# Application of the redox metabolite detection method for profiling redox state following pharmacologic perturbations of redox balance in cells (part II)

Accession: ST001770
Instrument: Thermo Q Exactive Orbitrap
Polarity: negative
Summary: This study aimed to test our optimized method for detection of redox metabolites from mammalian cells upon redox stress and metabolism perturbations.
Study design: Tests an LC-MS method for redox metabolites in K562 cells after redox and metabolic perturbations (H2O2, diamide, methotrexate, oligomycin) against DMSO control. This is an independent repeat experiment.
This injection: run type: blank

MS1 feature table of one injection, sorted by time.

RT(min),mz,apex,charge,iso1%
7.88,170.102,3.3e4,-,-
7.88,183.139,3.1e4,-,-
7.88,175.062,3.0e4,-,-
7.88,156.140,2.5e4,-,-
7.88,540.820,2.5e4,-,-
7.88,322.899,2.1e4,-,-
7.91,114.020,3.1e4,-,-
7.91,264.908,2.5e4,-,-
7.91,251.016,2.5e4,-,-
7.91,196.025,2.4e4,-,-
7.91,562.800,2.2e4,-,-
7.91,158.090,2.2e4,-,-
7.91,333.880,1.9e4,-,-
7.91,262.153,1.9e4,-,-
7.91,244.875,1.9e4,-,-
7.91,277.883,1.7e4,-,-
7.95,298.047,2.9e4,-,-
7.95,824.730,2.9e4,-,-
7.95,256.927,2.8e4,-,-
7.95,378.987,2.5e4,-,-
7.95,116.072,2.4e4,-,-
7.95,145.984,2.2e4,-,-
7.95,243.088,2.0e4,-,-
7.95,227.166,2.0e4,-,-
7.95,347.978,1.9e4,-,-
7.95,213.077,1.9e4,-,-
7.99,125.061,3.5e4,-,-
7.99,163.040,3.1e4,-,-
7.99,178.095,3.0e4,-,-
7.99,542.799,2.6e4,-,-
7.99,214.190,2.5e4,-,-
7.99,166.045,2.3e4,-,-
7.99,372.066,2.2e4,-,-
7.99,247.931,2.0e4,-,-
7.99,527.974,1.9e4,-,-
7.99,365.870,1.9e4,-,-
7.99,153.056,1.8e4,-,-
7.99,371.967,1.8e4,-,-
7.99,250.152,1.8e4,-,-
8.02,272.922,3.7e4,-,-
8.02,306.897,3.0e4,-,-
8.02,122.025,2.8e4,-,-
8.02,179.989,2.7e4,-,-
8.02,125.024,2.6e4,-,-
8.02,267.160,2.0e4,-,-
8.02,248.928,1.9e4,-,-
8.02,297.280,1.7e4,-,-
8.06,242.104,3.8e4,-,-
8.06,197.082,3.4e4,-,-
8.06,167.071,3.3e4,-,-
8.06,203.093,2.8e4,-,-
8.06,213.150,2.8e4,-,-
8.06,310.935,2.6e4,-,-
8.06,232.925,2.6e4,-,-
8.06,221.082,2.4e4,-,-
8.06,269.212,1.8e4,-,-
8.10,408.855,3.6e4,-,-
8.10,242.873,3.2e4,-,-
8.10,85.004,2.6e4,-,-
8.10,86.025,2.2e4,-,-
8.10,304.901,2.0e4,-,-
8.10,228.938,2.0e4,-,-
8.10,156.895,1.9e4,-,-
8.10,278.176,1.9e4,-,-
8.10,346.845,1.9e4,-,-
8.10,244.119,1.9e4,-,-
8.10,215.129,1.9e4,-,-
8.12,322.899,2.0e4,-,-
8.13,125.097,3.6e4,-,-
8.13,336.889,2.8e4,-,-
8.13,97.030,2.5e4,-,-
8.13,240.144,2.2e4,-,-
8.13,116.072,2.1e4,-,-
8.13,267.233,2.1e4,-,-
8.13,110.025,1.9e4,-,-
8.17,335.900,2.9e4,-,-
8.17,105.961,2.8e4,-,-
8.17,204.971,2.7e4,-,-
8.17,196.025,2.6e4,-,-
8.17,247.912,2.2e4,-,-
8.17,267.160,2.2e4,-,-
8.17,370.874,2.0e4,-,-
8.17,243.088,1.9e4,-,-
8.17,309.174,1.8e4,-,-
8.17,241.108,1.7e4,-,-
8.17,225.086,1.7e4,-,-
8.17,376.907,1.7e4,-,-
8.21,192.103,2.9e4,-,-
8.21,196.903,2.7e4,-,-
8.21,345.120,2.3e4,-,-
8.21,368.884,2.2e4,-,-
8.24,206.937,3.8e4,-,-
8.24,153.042,3.4e4,-,-
8.24,235.155,3.3e4,-,-
8.24,364.874,3.2e4,-,-
8.24,195.051,1.9e4,-,-
8.24,385.866,1.9e4,-,-
8.28,232.925,3.9e4,-,-
8.28,118.051,3.1e4,-,-
8.28,187.134,2.8e4,-,-
8.28,111.020,2.4e4,-,-
8.28,158.090,2.3e4,-,-
8.28,248.927,2.3e4,-,-
8.28,314.900,2.2e4,-,-
8.28,393.958,2.2e4,-,-
8.28,255.161,1.9e4,-,-
8.28,258.909,1.8e4,-,-
8.32,207.103,3.4e4,-,-
8.32,163.025,3.3e4,-,-
8.32,215.056,2.7e4,-,-
8.32,277.145,2.7e4,-,-
8.32,492.872,2.6e4,-,-
8.32,93.001,2.6e4,-,-
8.32,227.093,1.9e4,-,-
8.32,490.874,1.8e4,-,-
8.32,476.828,1.7e4,-,-
8.33,434.857,2.5e4,-,-
8.35,112.999,3.6e4,-,-
8.35,189.943,3.0e4,-,-
8.35,116.035,2.6e4,-,-
8.35,168.030,2.5e4,-,-
8.35,298.156,2.5e4,-,-
8.35,236.105,2.4e4,-,-
8.35,606.780,2.3e4,-,-
8.35,221.182,2.3e4,-,-
8.35,74.033,1.9e4,-,-
8.35,239.202,1.9e4,-,-
8.35,372.067,1.8e4,-,-
8.35,260.129,1.7e4,-,-
8.39,178.054,2.9e4,-,-
8.39,368.885,2.4e4,-,-
8.39,262.153,2.2e4,-,-
8.39,228.938,2.1e4,-,-
8.39,368.872,2.1e4,-,-
8.39,236.871,1.9e4,-,-
8.39,352.004,1.8e4,-,-
8.42,249.997,3.9e4,-,-
8.42,192.911,3.8e4,-,-
8.42,175.061,3.1e4,-,-
8.42,114.020,2.9e4,-,-
8.42,149.010,2.5e4,-,-
8.42,375.870,2.5e4,-,-
8.42,197.097,2.3e4,-,-
8.42,355.873,2.3e4,-,-
8.42,417.857,2.1e4,-,-
8.42,229.072,2.0e4,-,-
8.42,237.150,1.8e4,-,-
8.46,140.072,3.5e4,-,-
8.46,159.030,3.0e4,-,-
8.46,213.077,2.9e4,-,-
8.46,242.104,2.7e4,-,-
8.46,251.149,2.4e4,-,-
8.46,84.991,2.3e4,-,-
8.46,243.160,2.0e4,-,-
8.50,229.935,3.7e4,-,-
8.50,211.145,3.2e4,-,-
8.50,222.114,2.5e4,-,-
8.50,366.941,2.1e4,-,-
8.50,165.092,1.9e4,-,-
8.53,221.118,3.4e4,-,-
8.53,397.860,3.4e4,-,-
8.53,272.922,3.2e4,-,-
8.53,154.015,2.6e4,-,-
8.53,180.990,2.4e4,-,-
8.53,385.866,2.3e4,-,-
8.53,85.004,2.3e4,-,-
8.53,384.876,2.1e4,-,-
8.53,370.874,2.1e4,-,-
8.53,203.093,2.0e4,-,-
8.53,267.233,2.0e4,-,-
8.53,331.894,1.9e4,-,-
8.53,116.072,1.9e4,-,-
8.53,233.191,1.7e4,-,-
8.57,125.900,3.0e4,-,-
8.57,227.165,2.6e4,-,-
8.57,266.929,2.2e4,-,-
8.57,230.936,2.2e4,-,-
8.57,499.921,1.8e4,-,-
8.57,246.898,1.7e4,-,-
8.61,162.894,3.6e4,-,-
8.61,169.135,3.4e4,-,-
8.61,93.019,3.1e4,-,-
8.61,109.041,2.6e4,-,-
8.61,125.024,2.4e4,-,-
8.61,132.868,2.4e4,-,-
8.61,122.025,2.4e4,-,-
8.61,160.893,2.3e4,-,-
8.61,417.856,2.2e4,-,-
8.61,178.096,2.1e4,-,-
8.61,260.129,1.7e4,-,-
8.64,125.097,3.8e4,-,-
8.64,186.115,3.0e4,-,-
8.64,352.863,2.7e4,-,-
8.64,145.984,2.6e4,-,-
8.64,153.042,2.3e4,-,-
8.64,244.875,2.2e4,-,-
8.64,296.908,2.1e4,-,-
8.64,158.944,2.0e4,-,-
8.64,540.807,1.9e4,-,-
8.64,474.849,1.7e4,-,-
8.68,167.027,2.9e4,-,-
8.68,542.799,2.6e4,-,-
8.68,239.872,2.5e4,-,-
8.68,239.929,2.4e4,-,-
8.72,213.150,3.3e4,-,-
8.72,224.166,3.2e4,-,-
8.72,356.885,2.8e4,-,-
8.72,251.016,2.0e4,-,-
8.72,418.853,2.0e4,-,-
8.72,187.134,2.0e4,-,-
8.72,314.900,2.0e4,-,-
8.72,355.873,1.9e4,-,-
8.72,346.845,1.9e4,-,-
8.75,300.894,2.9e4,-,-
8.75,606.780,2.9e4,-,-
8.75,101.981,2.9e4,-,-
8.75,197.118,2.7e4,-,-
8.75,221.182,2.7e4,-,-
8.75,354.892,2.3e4,-,-
8.75,98.972,2.3e4,-,-
8.75,165.056,2.3e4,-,-
8.75,280.873,2.3e4,-,-
8.75,368.884,2.2e4,-,-
8.75,96.009,2.2e4,-,-
8.75,295.167,2.0e4,-,-
8.75,195.139,2.0e4,-,-
8.75,293.196,1.8e4,-,-
8.75,263.165,1.8e4,-,-
8.75,159.894,1.7e4,-,-
8.79,492.872,3.1e4,-,-
8.79,189.077,2.9e4,-,-
8.79,247.912,2.8e4,-,-
8.79,126.092,2.6e4,-,-
8.79,196.903,2.5e4,-,-
8.79,244.986,1.9e4,-,-
8.79,222.114,1.9e4,-,-
8.79,267.161,1.8e4,-,-
8.79,341.869,1.8e4,-,-
8.82,130.051,3.3e4,-,-
8.82,204.971,3.1e4,-,-
8.82,123.045,2.6e4,-,-
8.82,182.956,2.0e4,-,-
8.82,231.176,2.0e4,-,-
8.86,215.056,3.6e4,-,-
8.86,99.926,3.1e4,-,-
8.86,186.158,2.6e4,-,-
8.86,149.010,2.5e4,-,-
8.86,381.204,2.3e4,-,-
8.86,371.966,2.0e4,-,-
8.86,222.158,2.0e4,-,-
8.86,362.892,1.9e4,-,-
8.86,228.938,1.8e4,-,-
8.86,458.828,1.8e4,-,-
8.86,364.859,1.7e4,-,-
8.86,116.072,1.7e4,-,-
8.90,298.047,3.1e4,-,-
8.90,227.129,3.0e4,-,-
8.90,88.040,2.8e4,-,-
8.90,139.040,2.2e4,-,-
8.90,240.144,2.2e4,-,-
8.90,135.945,2.2e4,-,-
8.90,140.072,2.1e4,-,-
8.90,313.079,2.1e4,-,-
8.90,283.907,2.0e4,-,-
8.90,344.854,1.8e4,-,-
8.90,372.067,1.7e4,-,-
8.93,105.056,3.7e4,-,-
8.93,167.071,3.3e4,-,-
8.93,398.931,2.8e4,-,-
8.93,239.872,2.8e4,-,-
8.93,277.883,2.7e4,-,-
8.93,229.072,2.0e4,-,-
8.97,125.061,3.5e4,-,-
8.97,183.139,3.2e4,-,-
8.97,277.145,2.8e4,-,-
8.97,248.928,2.7e4,-,-
8.97,158.944,2.5e4,-,-
8.97,368.871,2.4e4,-,-
8.97,229.145,2.1e4,-,-
8.97,416.900,2.1e4,-,-
8.97,346.878,2.0e4,-,-
8.97,240.059,1.9e4,-,-
8.97,490.874,1.8e4,-,-
8.99,628.773,1.8e4,-,-
9.01,300.894,3.9e4,-,-
9.01,207.103,3.3e4,-,-
9.01,120.972,3.2e4,-,-
9.01,189.943,3.0e4,-,-
9.01,109.041,2.9e4,-,-
9.01,170.102,2.9e4,-,-
9.01,93.018,2.8e4,-,-
9.01,247.171,2.7e4,-,-
9.01,332.884,2.0e4,-,-
9.01,355.873,2.0e4,-,-
9.01,375.869,2.0e4,-,-
9.03,242.904,1.7e4,-,-
9.04,417.857,3.8e4,-,-
9.04,125.097,2.8e4,-,-
9.04,167.026,2.7e4,-,-
9.04,322.899,2.1e4,-,-
9.04,343.855,1.8e4,-,-
9.08,466.989,3.8e4,-,-
9.08,366.941,2.4e4,-,-
9.08,85.004,2.4e4,-,-
9.08,462.995,2.4e4,-,-
9.08,221.082,1.9e4,-,-
9.08,227.093,1.8e4,-,-
9.12,99.926,3.2e4,-,-
9.12,175.061,2.6e4,-,-
9.12,222.114,2.5e4,-,-
9.12,168.030,2.3e4,-,-
9.12,211.170,1.9e4,-,-
9.12,299.044,1.7e4,-,-
9.15,209.031,3.5e4,-,-
9.15,401.872,3.3e4,-,-
9.15,211.145,3.1e4,-,-
9.15,92.026,3.0e4,-,-
9.15,159.030,2.9e4,-,-
9.15,239.930,2.7e4,-,-
9.15,452.809,2.6e4,-,-
9.15,353.877,2.6e4,-,-
9.15,250.948,2.3e4,-,-
9.15,121.066,2.3e4,-,-
9.15,78.959,2.2e4,-,-
9.15,122.025,2.1e4,-,-
9.15,250.152,1.9e4,-,-
9.15,488.823,1.8e4,-,-
9.15,418.852,1.8e4,-,-
9.15,280.906,1.7e4,-,-
9.19,163.077,3.7e4,-,-
9.19,178.054,3.5e4,-,-
9.19,410.825,2.7e4,-,-
9.19,178.096,2.5e4,-,-
9.19,165.056,2.1e4,-,-
9.19,251.148,2.0e4,-,-
9.19,203.093,2.0e4,-,-
9.19,286.890,2.0e4,-,-
9.19,309.878,1.9e4,-,-
9.19,427.307,1.8e4,-,-
9.19,294.912,1.7e4,-,-
9.19,648.767,1.7e4,-,-
9.23,335.900,3.5e4,-,-
9.23,135.945,2.9e4,-,-
9.23,276.893,2.7e4,-,-
9.23,145.984,2.3e4,-,-
9.23,230.936,2.0e4,-,-
9.23,153.042,1.9e4,-,-
9.23,333.880,1.9e4,-,-
9.26,116.080,3.9e4,-,-
9.26,213.067,3.8e4,-,-
9.26,107.934,3.0e4,-,-
9.26,170.102,2.4e4,-,-
9.26,376.907,2.3e4,-,-
9.26,280.898,2.0e4,-,-
9.26,242.104,1.9e4,-,-
9.26,355.873,1.8e4,-,-
9.26,293.196,1.7e4,-,-
9.26,251.016,1.7e4,-,-
9.30,216.935,3.3e4,-,-
9.30,372.067,2.5e4,-,-
9.30,247.931,2.4e4,-,-
9.33,408.856,3.0e4,-,-
9.33,385.866,2.9e4,-,-
9.33,187.134,2.7e4,-,-
9.33,216.124,2.6e4,-,-
9.33,159.894,2.5e4,-,-
9.33,313.165,2.3e4,-,-
9.33,228.938,1.9e4,-,-
9.33,140.981,1.9e4,-,-
9.37,183.139,3.7e4,-,-
9.37,356.885,3.2e4,-,-
9.37,248.928,2.9e4,-,-
9.37,402.873,2.2e4,-,-
9.37,562.800,2.2e4,-,-
9.37,229.145,2.2e4,-,-
9.37,314.900,2.1e4,-,-
9.37,266.929,1.9e4,-,-
9.37,312.887,1.8e4,-,-
9.41,96.977,3.6e4,-,-
9.41,207.103,2.9e4,-,-
9.41,256.927,2.6e4,-,-
9.41,111.020,2.5e4,-,-
9.41,336.900,2.1e4,-,-
9.41,196.904,2.0e4,-,-
9.41,365.870,1.9e4,-,-
9.41,366.941,1.9e4,-,-
9.44,186.115,2.6e4,-,-
9.44,389.871,2.6e4,-,-
9.44,236.105,2.3e4,-,-
9.44,332.884,2.1e4,-,-
9.44,409.868,2.1e4,-,-
9.44,244.875,1.8e4,-,-
9.44,286.890,1.8e4,-,-
9.44,260.129,1.7e4,-,-
9.46,338.067,3.0e4,-,-
9.48,131.926,3.2e4,-,-
9.48,239.129,3.1e4,-,-
9.48,105.960,2.7e4,-,-
9.48,121.024,2.1e4,-,-
9.48,308.882,2.1e4,-,-
